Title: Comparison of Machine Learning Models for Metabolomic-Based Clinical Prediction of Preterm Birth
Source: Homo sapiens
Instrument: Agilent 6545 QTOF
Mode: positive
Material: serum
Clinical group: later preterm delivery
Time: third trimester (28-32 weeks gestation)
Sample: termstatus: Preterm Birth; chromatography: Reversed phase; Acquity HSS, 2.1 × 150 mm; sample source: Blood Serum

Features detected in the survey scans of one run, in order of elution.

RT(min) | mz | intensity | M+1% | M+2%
7.38 | 271.089 | 9.1e2 | - | -
7.38 | 177.007 | 8.1e2 | - | -
7.38 | 356.908 | 8.0e2 | - | -
7.38 | 267.078 | 7.6e2 | - | -
7.38 | 70.991 | 7.4e2 | - | -
7.38 | 282.903 | 7.2e2 | - | -
7.38 | 125.986 | 4.9e3 | - | -
7.38 | 288.921 | 4.1e3 | - | -
7.38 | 216.097 | 3.2e3 | 14 | -
7.38 | 84.960 | 3.0e3 | - | -
7.38 | 175.071 | 1.3e3 | - | -
7.38 | 91.505 | 1.3e3 | - | -
7.38 | 256.085 | 1.3e3 | - | -
7.38 | 299.151 | 1.2e3 | - | -
7.38 | 269.078 | 1.1e3 | - | -
7.38 | 366.998 | 9.5e2 | - | -
7.38 | 152.947 | 8.9e2 | - | -
7.38 | 294.937 | 8.7e2 | - | -
7.38 | 305.911 | 7.1e2 | - | -
7.39 | 233.113 | 2.2e3 | 14 | -
7.39 | 158.153 | 1.1e3 | - | -
7.39 | 156.138 | 8.6e2 | - | -
7.39 | 400.170 | 7.9e2 | - | -
7.40 | 332.182 | 4.9e3 | 21 | -
7.40 | 402.168 | 2.5e3 | 26 | -
7.40 | 273.107 | 9.5e2 | - | -
7.40 | 239.103 | 8.8e2 | - | -
7.40 | 219.098 | 7.5e2 | - | -
7.40 | 387.204 | 2.4e3 | 27 | -
7.40 | 278.172 | 9.9e2 | - | -
7.40 | 387.062 | 7.1e2 | - | -
7.41 | 371.097 | 5.1e3 | 12 | -
7.41 | 172.028 | 4.1e3 | - | -
7.41 | 325.093 | 2.2e3 | - | -
7.41 | 170.083 | 1.9e3 | - | -
7.41 | 230.247 | 1.2e3 | - | -
7.41 | 393.079 | 8.1e2 | - | -
7.42 | 367.171 | 3.7e3 | 20 | -
7.42 | 307.098 | 1.6e3 | 17 | -
7.42 | 605.355 | 1.6e3 | 35 | -
